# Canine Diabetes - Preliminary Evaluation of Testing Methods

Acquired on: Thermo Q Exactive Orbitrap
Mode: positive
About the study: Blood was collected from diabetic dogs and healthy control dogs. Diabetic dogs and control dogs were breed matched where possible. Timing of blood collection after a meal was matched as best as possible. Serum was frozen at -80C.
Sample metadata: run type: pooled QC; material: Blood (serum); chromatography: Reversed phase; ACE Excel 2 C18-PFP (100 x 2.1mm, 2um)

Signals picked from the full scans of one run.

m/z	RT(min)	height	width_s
152.0703	7.05	7.8e6	2
81.5205	7.05	4.6e6	2
114.0912	7.06	9.9e6	3
193.0944	7.08	2.3e6	2
81.5205	7.11	4.9e6	5
185.0804	7.13	3.5e6	2
81.5204	7.17	5.2e6	2
98.5120	7.20	3.9e6	193
90.5258	7.23	1.8e7	214
81.5204	7.30	5.6e6	11
150.1274	7.33	2.2e6	4
261.1438	7.34	2.3e6	2
232.1536	7.36	5.9e6	2
140.0679	7.37	2.3e6	3
181.0715	7.37	6.2e7	2
81.5204	7.38	5.5e6	2
172.1327	7.42	8.9e6	2
81.5204	7.42	5.8e6	2
232.1536	7.44	5.0e6	2
81.5204	7.44	5.6e6	1
199.0960	7.44	2.4e6	2
81.5204	7.47	5.5e6	3
173.0804	7.47	9.2e6	2
213.0727	7.47	2.8e6	2
156.0490	7.47	2.6e6	2
187.0960	7.50	1.5e7	2
205.1065	7.50	1.0e7	1
227.0883	7.50	7.1e6	1
169.0855	7.50	6.8e6	2
163.0568	7.50	4.7e6	2
142.5437	7.50	3.5e6	2
151.0751	7.50	3.2e6	2
151.5489	7.50	2.2e6	2
81.5204	7.52	5.6e6	2
197.1280	7.53	2.9e6	2
344.2270	7.53	2.8e6	2
202.1069	7.55	1.9e7	2
230.1381	7.55	1.1e7	3
185.0805	7.55	6.3e6	2
207.0623	7.55	1.2e7	2
153.0438	7.55	2.4e6	2
171.0989	7.58	2.4e6	9
173.0805	7.59	5.3e6	2
81.5204	7.61	6.2e6	8
167.0124	7.63	6.0e6	150
208.1151	7.63	1.2e8	2
191.0889	7.63	2.6e7	2
205.0968	7.63	5.6e8	2
188.0702	7.63	1.4e8	2
83.0603	7.63	1.7e7	3
409.1860	7.63	4.1e6	1
118.0860	7.63	3.7e6	3
130.0645	7.63	2.9e6	2
227.0784	7.64	7.4e6	2
159.0913	7.64	3.3e6	2
146.0598	7.64	2.5e6	2
389.1695	7.64	5.0e6	2
185.0806	7.65	4.4e6	2
207.0620	7.65	8.8e6	2
202.1073	7.65	6.5e6	2
230.1379	7.66	3.9e6	2
81.5204	7.67	5.9e6	2
173.0804	7.69	1.8e7	2
195.0623	7.69	1.6e7	2
190.1069	7.69	1.5e7	2
155.0699	7.69	1.2e7	2
147.0438	7.69	1.1e7	2
137.0595	7.69	7.8e6	2
218.1381	7.69	2.4e6	2
388.2530	7.71	3.1e6	2
81.5204	7.73	7.0e6	12
141.0438	7.85	4.1e6	2
432.2793	7.85	2.6e6	2
198.1058	7.88	2.5e7	2
195.0873	7.89	1.1e8	2
178.5604	7.89	5.4e6	2
317.2062	7.89	2.9e6	2
83.0603	7.90	1.1e7	7
213.1115	7.90	7.5e6	2
253.1038	7.90	4.5e6	2
231.1220	7.90	2.5e6	2
81.5204	7.91	6.4e6	4
105.0333	7.93	6.0e6	2
150.5361	7.93	3.3e6	2
180.0651	7.94	2.3e7	2
265.1175	7.96	1.4e7	2
193.0624	7.96	2.4e6	2
160.1329	7.97	6.2e6	2
247.1434	7.97	1.7e7	2
269.1252	7.98	5.2e6	2
187.0961	7.98	1.4e7	2
227.0883	7.98	5.6e6	2
163.0568	7.98	4.3e6	2
205.1065	7.98	3.8e6	2
81.5204	8.03	7.2e6	7
227.0884	8.08	2.2e6	2
205.1066	8.09	2.5e6	2
163.0569	8.09	2.5e6	2
187.0961	8.10	5.4e7	2
169.0855	8.10	2.2e7	2
204.1226	8.10	1.6e7	2
151.0751	8.10	1.1e7	2
232.1536	8.10	6.7e6	2
209.0779	8.10	3.3e7	2
154.0516	8.10	1.3e7	2
83.0603	8.10	1.3e7	3
123.0802	8.10	5.9e6	2
220.1153	8.10	1.0e7	2
217.0966	8.11	4.4e7	2
144.0804	8.11	3.4e6	2
81.5204	8.11	6.6e6	2
246.1693	8.12	5.1e6	2
81.5204	8.14	7.4e6	1
185.0804	8.22	3.5e6	2
202.1068	8.22	2.3e6	4
153.0907	8.26	2.3e6	3
199.0960	8.27	6.5e6	2
216.1225	8.27	6.0e6	2
244.1536	8.27	5.4e6	3
221.0778	8.27	1.4e7	3
354.1934	8.30	2.3e6	3
173.1168	8.30	4.2e6	2
81.5204	8.35	7.8e6	16
193.0831	8.38	3.6e6	2
171.1011	8.38	3.0e6	2
188.1276	8.38	2.9e6	2
142.5437	8.41	2.3e6	3
187.0960	8.41	1.3e8	2
204.1226	8.41	6.5e7	2
169.0855	8.41	4.6e7	2
154.0516	8.41	2.5e7	3
123.0802	8.41	1.6e7	2
151.0751	8.41	1.5e7	2
141.0907	8.41	1.4e7	2
299.1137	8.41	5.1e6	1
209.0778	8.42	6.1e7	2
206.0694	8.42	1.1e7	2
232.1536	8.42	5.8e6	3
174.5648	8.42	3.8e6	3
226.5826	8.42	2.5e6	2
83.0603	8.42	1.9e7	3
163.0568	8.42	4.2e6	2
81.5204	8.43	6.5e6	1
202.1432	8.46	2.5e6	2
143.1064	8.50	5.7e6	2
125.0959	8.50	3.3e6	2
149.5207	8.51	7.0e6	2
134.0445	8.52	2.0e7	2
178.0342	8.52	4.4e6	2
201.1116	8.52	1.3e7	2
241.1039	8.52	1.1e7	2
219.1221	8.52	5.2e6	2
170.0646	8.53	3.7e6	2
148.0516	8.56	1.5e7	2
157.0856	8.56	8.6e6	2
175.0960	8.56	5.2e6	2
168.5648	8.56	3.4e6	2
235.0933	8.60	3.7e6	2
201.1115	8.61	6.8e6	2
219.1220	8.61	2.7e6	2
170.0645	8.61	2.7e6	2
81.5204	8.65	8.5e6	20
193.0831	8.66	2.2e6	2
171.1011	8.67	4.5e6	2
212.1177	8.67	2.8e6	2
111.0201	8.68	2.9e6	47
167.0828	8.69	2.0e7	2
223.0935	8.72	2.7e6	2
201.1116	8.76	3.7e7	2
219.1221	8.76	3.4e7	2
241.1038	8.76	2.0e7	2
105.0909	8.76	9.7e6	2
115.0388	8.76	7.8e6	2
149.5514	8.76	3.0e6	2
170.0646	8.76	2.0e7	2
238.0954	8.76	7.5e6	2
158.5567	8.76	4.1e6	2
133.0493	8.76	3.0e6	2
87.0804	8.76	2.2e6	2
83.0603	8.76	1.5e7	3
163.1325	8.77	1.5e7	3
185.1144	8.78	7.6e6	4
81.5204	8.81	8.9e6	14
102.0338	8.81	5.7e7	47
102.5352	8.81	4.9e6	47
239.0906	8.83	4.1e6	2
256.0144	8.84	2.5e6	2
256.1091	8.92	2.6e6	2
110.0200	8.95	9.5e6	94
235.0934	9.01	3.7e6	2
187.0960	9.01	9.9e6	2
273.1688	9.01	6.3e6	2
185.5801	9.01	6.2e6	2
169.0855	9.01	4.1e6	2
313.1611	9.01	3.7e6	2
213.1115	9.01	2.2e6	2
151.0751	9.01	2.3e6	2
157.1220	9.03	3.1e6	2
122.5469	9.08	6.9e6	47
157.1220	9.09	2.7e6	2
